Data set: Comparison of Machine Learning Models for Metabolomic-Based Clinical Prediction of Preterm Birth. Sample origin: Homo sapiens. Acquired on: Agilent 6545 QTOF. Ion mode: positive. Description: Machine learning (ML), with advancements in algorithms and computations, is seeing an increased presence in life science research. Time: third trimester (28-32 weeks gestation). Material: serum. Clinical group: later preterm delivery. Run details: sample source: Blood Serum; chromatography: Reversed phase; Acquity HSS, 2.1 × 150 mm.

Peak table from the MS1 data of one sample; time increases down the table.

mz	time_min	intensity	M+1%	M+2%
274.273	12.36	6.6e2	-	-
140.068	12.36	1.0e3	-	-
535.395	12.39	7.5e2	-	-
381.203	12.40	6.4e2	-	-
116.971	12.43	8.8e2	-	-
98.961	12.43	9.0e2	-	-
184.986	12.44	2.8e3	-	-
143.959	12.44	1.8e3	-	-
145.955	12.44	7.6e2	-	-
139.987	12.44	6.3e2	-	-
140.995	12.44	5.9e2	-	-
438.320	12.45	5.4e2	-	-
659.286	12.46	3.9e3	28	-
381.260	12.46	2.9e3	21	-
568.565	12.47	7.0e2	41	-
376.318	12.47	5.3e2	-	-
403.242	12.48	2.7e3	17	-
727.273	12.48	1.2e3	29	-
559.395	12.48	1.2e3	32	-
303.153	12.48	8.6e2	-	-
511.335	12.48	7.6e2	-	-
343.221	12.48	7.5e2	-	-
515.368	12.48	5.2e2	-	-
463.338	12.49	2.3e3	23	-
489.353	12.49	1.9e3	28	-
140.068	12.49	1.3e3	-	-
513.353	12.49	1.1e3	41	-
557.378	12.49	1.1e3	36	-
485.321	12.49	1.1e3	28	-
393.197	12.49	5.8e2	-	-
491.368	12.49	5.4e2	-	-
533.379	12.49	5.2e2	-	-
535.396	12.49	2.6e3	28	-
90.976	12.49	1.2e3	-	-
437.192	12.50	5.6e2	-	-
561.411	12.50	1.3e3	30	-
487.338	12.50	9.9e2	36	-
531.362	12.50	9.3e2	-	-
509.380	12.51	2.5e3	25	-
405.153	12.51	7.3e2	-	-
266.172	12.51	5.9e2	-	-
340.165	12.53	5.6e2	-	-
453.346	12.55	5.8e2	-	-
116.972	12.57	9.8e2	-	-
143.959	12.59	1.7e3	-	-
184.986	12.60	2.6e3	-	-
186.981	12.61	1.2e3	-	-
145.954	12.62	7.7e2	-	-
350.212	12.63	9.2e2	-	-
98.961	12.64	7.5e2	-	-
139.987	12.65	5.7e2	-	-
460.268	12.70	5.7e2	-	-
554.370	12.70	5.2e2	-	-
363.182	12.73	2.3e3	23	37
413.323	12.73	3.0e3	-	-
408.307	12.79	1.3e3	-	-
469.387	12.88	1.2e3	30	-
514.445	12.88	9.5e2	28	-
521.418	12.90	8.6e2	35	-
552.634	12.90	6.6e2	-	-
431.383	12.93	1.2e3	-	-
584.487	12.94	7.3e2	-	-
408.307	12.96	3.6e3	17	-
491.370	12.96	3.5e3	-	-
250.177	12.96	7.3e2	-	-
583.393	12.96	3.6e3	28	-
513.351	12.96	1.7e3	26	-
559.393	12.96	9.4e2	-	-
605.376	12.96	8.6e2	-	-
266.172	12.96	8.4e2	-	-
543.399	12.96	5.5e2	-	-
226.951	12.97	4.1e3	-	-
537.411	12.97	1.7e3	25	-
541.384	12.97	8.2e2	-	-
493.325	12.97	7.6e2	-	-
511.336	12.97	5.6e2	-	-
607.390	12.97	2.4e3	28	-
158.964	12.97	1.8e3	-	-
489.354	12.97	1.4e3	29	-
437.193	12.97	6.0e2	-	-
294.938	12.97	5.4e2	-	-
90.976	12.98	1.8e3	-	-
537.350	12.98	6.5e2	-	-
515.369	12.98	1.4e3	30	-
140.068	12.98	9.7e2	-	-
586.502	12.98	7.2e2	-	-
395.219	13.02	1.6e3	-	-
397.215	13.02	6.0e2	-	-
105.953	13.05	5.4e2	-	-
103.955	13.06	1.2e3	-	-
143.959	13.06	8.9e2	-	-
186.981	13.06	5.9e2	-	-
184.986	13.07	1.3e3	-	-
514.445	13.07	7.0e2	-	-
116.971	13.07	5.2e2	-	-
406.328	13.10	1.8e3	24	-
382.204	13.10	6.4e2	-	-
535.333	13.11	5.4e2	-	-
513.352	13.12	1.9e3	-	-
140.068	13.12	9.9e2	-	-
489.354	13.12	7.4e2	-	-
617.473	13.12	1.0e3	36	-
589.442	13.12	1.0e3	33	-
557.378	13.12	7.7e2	-	-
463.374	13.12	6.1e2	-	-
437.193	13.12	5.6e2	-	-
639.456	13.12	5.5e2	-	-
535.395	13.13	1.5e3	32	-
90.976	13.13	1.2e3	-	-
607.390	13.13	2.1e3	27	-
615.458	13.13	9.8e2	-	-
243.941	13.13	7.0e2	-	-
266.172	13.13	5.5e2	-	-
216.923	13.14	8.0e2	-	-
425.359	13.14	7.7e2	-	-
339.181	13.15	5.4e2	-	-
380.208	13.16	1.7e3	-	-
224.164	13.24	5.3e2	-	-
563.427	13.40	5.7e2	-	-
124.087	13.70	9.2e2	-	-
107.966	13.77	5.5e2	-	-
103.955	13.87	1.8e3	-	-
146.980	13.93	3.4e3	-	-
105.953	13.94	6.9e2	-	-
494.565	13.99	6.0e2	-	-
365.135	14.02	9.7e2	-	-
617.474	14.08	2.1e3	32	-
519.401	14.08	1.8e3	28	-
423.250	14.08	3.5e3	22	33
542.477	14.08	9.7e2	29	-
640.549	14.08	5.5e2	-	-
382.224	14.09	7.4e2	-	-
122.096	14.09	5.4e2	-	-
522.596	14.21	1.3e3	-	-
121.966	14.36	7.1e2	-	-
413.265	14.40	2.0e3	20	-
436.341	14.41	6.9e2	-	-
393.296	14.46	1.2e3	-	-
584.261	14.55	5.4e2	-	-
299.138	14.55	5.3e2	-	-
585.269	14.56	2.4e3	32	-
338.341	14.68	1.9e3	26	-
252.973	14.70	6.0e2	-	-
102.956	14.72	6.4e2	-	-
284.910	14.72	1.9e3	-	-
161.969	14.72	1.1e3	-	-
100.956	14.73	1.8e3	-	-
185.988	14.73	7.6e2	-	-
114.956	14.74	1.8e3	-	-
91.008	14.74	1.3e3	-	-
141.983	14.74	9.5e2	-	-
133.930	14.74	8.7e2	-	-
92.005	14.74	7.9e2	-	-
126.967	14.74	5.6e2	-	-
139.987	14.75	2.7e3	-	-
142.991	14.75	9.2e2	-	-
174.956	14.75	8.5e2	-	-
84.945	14.75	6.3e2	-	-
243.884	14.75	2.8e3	-	-
75.945	14.75	2.0e3	-	-
99.969	14.75	1.8e3	-	-
245.880	14.75	1.1e3	-	-
92.948	14.75	7.1e2	-	-
135.926	14.75	6.8e2	-	-
78.999	14.76	1.0e3	-	-
140.995	14.76	2.8e3	-	-
118.967	14.76	1.5e3	-	-
69.994	14.76	1.1e3	-	-
160.949	14.76	1.0e3	-	-
117.959	14.77	1.9e3	-	-
203.971	14.77	1.5e3	-	-
92.503	14.77	9.4e2	-	-
116.952	14.77	6.6e2	-	-
176.953	14.77	6.3e2	-	-
111.020	14.77	1.0e3	-	-
93.956	14.77	9.6e2	-	-
77.940	14.77	7.4e2	-	-
101.964	14.78	6.9e2	-	-
163.965	14.78	5.1e2	-	-
286.906	14.78	7.0e2	-	-
100.075	14.78	5.5e2	-	-
117.979	14.79	1.1e3	-	-
299.258	14.82	1.1e3	-	-
317.268	14.82	1.1e3	-	-
281.247	14.82	1.8e3	16	-
614.534	14.89	6.9e2	-	-
653.427	14.91	1.3e3	38	41
619.489	14.92	2.4e3	36	-
186.980	15.05	2.7e3	-	-
116.971	15.05	2.4e3	-	-
145.954	15.05	1.9e3	-	-
98.961	15.05	1.7e3	-	-
115.964	15.05	1.4e3	-	-
140.995	15.05	1.3e3	-	-
